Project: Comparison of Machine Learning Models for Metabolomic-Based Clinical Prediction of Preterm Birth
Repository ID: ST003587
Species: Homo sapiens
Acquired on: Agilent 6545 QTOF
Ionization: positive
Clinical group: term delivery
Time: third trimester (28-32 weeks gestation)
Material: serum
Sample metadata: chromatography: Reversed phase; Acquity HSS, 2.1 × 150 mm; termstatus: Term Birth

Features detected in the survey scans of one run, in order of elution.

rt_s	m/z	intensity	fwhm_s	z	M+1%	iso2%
623	312.361	5.2e2	17	-	-	-
624	531.352	2.0e3	3	1	27	16
624	285.153	1.3e3	4	2	36	-
624	548.378	1.2e3	4	1	36	-
624	516.853	1.2e3	14	2	60	-
624	402.760	8.6e2	12	-	-	-
624	513.340	6.4e2	3	-	-	-
624	569.299	5.8e2	3	-	-	-
624	576.408	3.7e2	3	-	-	-
624	575.316	3.5e2	3	-	-	-
625	365.135	7.4e2	4	-	-	-
625	776.571	4.3e2	11	-	-	-
625	489.338	4.2e2	3	-	-	-
625	263.198	1.6e3	5	-	-	-
625	634.428	3.3e2	5	-	-	-
626	519.833	1.6e3	13	-	-	-
626	781.526	1.6e3	11	-	-	-
626	636.404	1.0e3	12	-	-	-
626	445.312	7.8e2	4	-	-	-
627	508.339	6.0e2	5	-	-	-
627	341.208	6.3e2	5	-	-	-
627	111.020	6.1e2	92	-	-	-
627	280.654	2.0e3	6	2	31	-
627	401.286	1.8e3	3	1	23	-
627	782.529	6.1e2	12	-	-	-
627	633.926	5.8e2	12	-	-	-
627	289.641	4.5e2	5	-	-	-
627	399.780	4.1e2	9	-	-	-
627	451.229	3.5e2	3	-	-	-
628	104.107	4.5e2	6	-	-	-
628	545.339	6.5e2	6	-	-	-
628	358.263	4.7e2	4	-	-	-
629	636.906	6.8e2	14	2	49	-
629	459.294	1.0e3	4	1	31	-
629	476.320	1.2e3	3	-	-	-
629	249.124	8.0e2	4	-	-	-
629	298.346	3.9e2	24	-	-	-
630	504.351	7.0e2	4	-	-	-
630	294.206	5.7e2	4	-	-	-
630	612.415	4.9e2	12	-	-	-
630	497.240	3.4e2	2	-	-	-
630	221.117	5.6e2	4	-	-	-
630	315.135	3.5e2	3	-	-	-
631	494.840	1.4e3	11	2	62	-
631	346.133	3.5e2	2	-	-	-
632	495.306	3.5e2	8	-	-	-
632	547.380	1.2e3	8	-	-	-
632	486.327	4.1e2	11	-	-	-
632	614.392	1.3e3	12	2	65	-
632	335.182	5.5e2	5	-	-	-
633	615.395	3.7e2	5	-	-	-
633	497.820	1.8e3	11	2	31	-
633	611.913	5.8e2	13	-	-	-
633	321.239	3.6e2	5	-	-	-
634	437.192	4.1e2	22	-	-	-
635	397.197	4.4e2	4	-	-	-
635	732.545	4.3e2	10	-	-	-
636	592.880	8.9e2	12	-	-	-
636	589.900	7.2e2	13	-	-	-
636	380.245	5.6e2	13	-	-	-
637	475.807	1.7e3	12	-	-	-
637	401.265	3.6e2	3	-	-	-
638	592.378	1.5e3	12	1	23	-
638	317.208	3.9e2	3	-	-	-
638	480.631	3.8e2	9	-	-	-
639	236.164	6.9e2	4	-	-	-
639	69.994	6.6e2	136	-	-	-
639	464.313	4.8e2	10	-	-	-
639	161.096	4.8e2	3	-	-	-
639	178.581	2.0e3	4	2	27	-
639	472.828	1.4e3	11	2	52	-
639	421.231	1.2e3	3	-	-	-
639	399.249	4.9e2	3	-	-	-
639	199.093	1.4e3	4	2	26	-
639	262.144	1.3e3	4	-	-	-
639	107.966	4.6e2	15	-	-	-
639	299.161	3.8e2	3	-	-	-
639	296.152	3.6e2	3	-	-	-
640	590.402	4.9e2	12	-	-	-
640	140.961	3.9e2	27	-	-	-
642	283.224	9.3e2	5	-	-	-
642	567.887	9.0e2	15	2	69	-
643	693.474	1.8e3	9	1	30	-
643	320.255	1.0e3	3	-	-	-
643	415.301	3.5e2	5	-	-	-
643	571.369	4.5e2	11	-	-	-
643	331.187	4.4e2	3	-	-	-
644	327.250	6.0e2	12	-	-	-
644	687.939	3.4e2	6	-	-	-
644	570.365	1.8e3	13	2	62	-
644	688.519	3.8e2	8	-	-	-
645	503.354	4.7e2	6	-	-	-
645	450.814	1.1e3	13	-	-	-
645	371.275	6.4e2	11	-	-	-
645	883.593	4.7e2	12	-	-	-
645	311.197	5.0e2	4	-	-	-
646	687.438	4.0e2	11	-	-	-
646	130.159	3.6e2	9	-	-	-
646	140.068	3.8e2	4	-	-	-
646	397.197	5.8e2	5	-	-	-
